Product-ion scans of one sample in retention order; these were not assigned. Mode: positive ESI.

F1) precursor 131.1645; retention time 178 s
BIG PEAKS [above 40% of base peak]: 131.162
SMALL PEAKS [below 10%]: 57.072, 69.040, 74.098, 88.109, 89.115, 91.054, 104.062

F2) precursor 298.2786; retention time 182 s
BIG PEAKS [above 40% of base peak]: 298.281
MID-SIZE PEAKS [10-40%]: 149.132, 248.244, 256.970, 266.246, 266.255, 281.157
SMALL PEAKS [below 10%]: 57.074, 265.999, 267.046, 279.991, 280.241, 280.265

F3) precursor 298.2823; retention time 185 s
BIG PEAKS [above 40% of base peak]: 298.283
MID-SIZE PEAKS [10-40%]: 186.158, 248.240, 248.244, 256.957, 256.963, 256.968, 266.250, 266.255, 266.260
SMALL PEAKS [below 10%]: 57.904

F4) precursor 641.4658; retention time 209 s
BIG PEAKS [above 40% of base peak]: 641.466
MID-SIZE PEAKS [10-40%]: 583.401, 583.415, 583.425
SMALL PEAKS [below 10%]: 58.888

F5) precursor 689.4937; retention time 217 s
BIG PEAKS [above 40% of base peak]: 689.487, 689.495
SMALL PEAKS [below 10%]: 380.915, 645.891

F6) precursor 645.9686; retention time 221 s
BIG PEAKS [above 40% of base peak]: 645.959, 645.974
MID-SIZE PEAKS [10-40%]: 637.448

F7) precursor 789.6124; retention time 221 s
BIG PEAKS [above 40% of base peak]: 789.611, 789.619
SMALL PEAKS [below 10%]: 401.362, 619.631, 727.742, 727.830, 727.879, 728.009, 728.188, 729.039, 729.275, 729.825, 731.283, 736.811

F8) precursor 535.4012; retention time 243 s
BIG PEAKS [above 40% of base peak]: 535.403
MID-SIZE PEAKS [10-40%]: 281.049, 526.878, 526.884, 526.897, 527.390

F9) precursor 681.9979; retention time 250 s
BIG PEAKS [above 40% of base peak]: 681.992, 681.999
SMALL PEAKS [below 10%]: 619.895, 619.948, 673.480

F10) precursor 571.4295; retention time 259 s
BIG PEAKS [above 40% of base peak]: 571.422, 571.432
MID-SIZE PEAKS [10-40%]: 527.222, 527.245, 562.919, 563.425
SMALL PEAKS [below 10%]: 562.905

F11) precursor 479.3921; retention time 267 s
BIG PEAKS [above 40% of base peak]: 88.112, 479.389, 479.398
MID-SIZE PEAKS [10-40%]: 88.108, 88.119
SMALL PEAKS [below 10%]: 59.060, 89.117

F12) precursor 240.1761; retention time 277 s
BIG PEAKS [above 40% of base peak]: 127.086, 127.091, 180.971, 240.175
MID-SIZE PEAKS [10-40%]: 127.078

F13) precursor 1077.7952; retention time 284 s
BIG PEAKS [above 40% of base peak]: 1077.787, 1077.796, 1077.810
MID-SIZE PEAKS [10-40%]: 1047.354, 1074.436
SMALL PEAKS [below 10%]: 893.720, 914.114, 971.829, 984.702, 987.160, 988.057, 995.925, 1015.609, 1015.681, 1015.910, 1016.726, 1017.848

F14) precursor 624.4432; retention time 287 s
BIG PEAKS [above 40% of base peak]: 624.434, 624.445, 624.452
MID-SIZE PEAKS [10-40%]: 431.384, 607.410
SMALL PEAKS [below 10%]: 165.089, 431.375, 607.404

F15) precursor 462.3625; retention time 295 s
BIG PEAKS [above 40% of base peak]: 445.105, 445.114, 445.123, 445.129
MID-SIZE PEAKS [10-40%]: 341.014, 429.080, 429.086, 445.096, 445.143, 462.358

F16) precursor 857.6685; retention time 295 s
BIG PEAKS [above 40% of base peak]: 857.661, 857.670, 857.678
MID-SIZE PEAKS [10-40%]: 797.839
SMALL PEAKS [below 10%]: 227.905, 733.976, 734.029, 765.449, 769.708, 784.751, 795.709, 795.761, 795.813, 795.888

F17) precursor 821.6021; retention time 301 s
BIG PEAKS [above 40% of base peak]: 821.602
SMALL PEAKS [below 10%]: 577.941, 759.833, 759.903, 760.039, 819.032

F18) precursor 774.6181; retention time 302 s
BIG PEAKS [above 40% of base peak]: 774.611, 774.627
SMALL PEAKS [below 10%]: 266.191, 295.103, 473.009, 508.255, 650.560, 650.924, 652.818, 661.932, 670.827, 686.256, 686.911, 702.323, 712.684

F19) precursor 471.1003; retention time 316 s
BIG PEAKS [above 40% of base peak]: 471.096, 471.105
SMALL PEAKS [below 10%]: 57.077, 149.037, 383.035, 385.914, 398.370, 408.104, 408.829

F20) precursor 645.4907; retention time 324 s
BIG PEAKS [above 40% of base peak]: 645.491, 645.498
SMALL PEAKS [below 10%]: 133.096

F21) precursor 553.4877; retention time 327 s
BIG PEAKS [above 40% of base peak]: 553.481, 553.488, 553.494
MID-SIZE PEAKS [10-40%]: 536.459, 536.472
SMALL PEAKS [below 10%]: 198.227, 536.433

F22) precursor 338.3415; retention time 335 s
BIG PEAKS [above 40% of base peak]: 338.339, 338.345
SMALL PEAKS [below 10%]: 59.062, 226.213, 303.307, 321.311

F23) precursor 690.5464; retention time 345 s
BIG PEAKS [above 40% of base peak]: 690.543
MID-SIZE PEAKS [10-40%]: 628.888, 646.837

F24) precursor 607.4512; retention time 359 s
BIG PEAKS [above 40% of base peak]: 607.449, 607.459
SMALL PEAKS [below 10%]: 59.059

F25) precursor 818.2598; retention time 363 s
BIG PEAKS [above 40% of base peak]: 818.253, 818.261
SMALL PEAKS [below 10%]: 59.059

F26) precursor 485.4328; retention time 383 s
BIG PEAKS [above 40% of base peak]: 485.427, 485.440
MID-SIZE PEAKS [10-40%]: 59.065
SMALL PEAKS [below 10%]: 59.059, 423.858

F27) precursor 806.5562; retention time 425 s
BIG PEAKS [above 40% of base peak]: 806.554, 806.566
SMALL PEAKS [below 10%]: 775.544

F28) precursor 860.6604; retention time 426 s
BIG PEAKS [above 40% of base peak]: 860.648, 860.660, 860.669
MID-SIZE PEAKS [10-40%]: 843.655
SMALL PEAKS [below 10%]: 177.111, 219.116, 786.236

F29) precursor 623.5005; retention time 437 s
BIG PEAKS [above 40% of base peak]: 623.497, 623.507
SMALL PEAKS [below 10%]: 71.087

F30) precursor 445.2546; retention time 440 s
BIG PEAKS [above 40% of base peak]: 59.064, 139.076, 341.014, 429.089, 445.257

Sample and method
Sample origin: Homo sapiens
Preparation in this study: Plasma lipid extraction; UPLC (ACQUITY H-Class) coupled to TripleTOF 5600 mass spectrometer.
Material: plasma
Title: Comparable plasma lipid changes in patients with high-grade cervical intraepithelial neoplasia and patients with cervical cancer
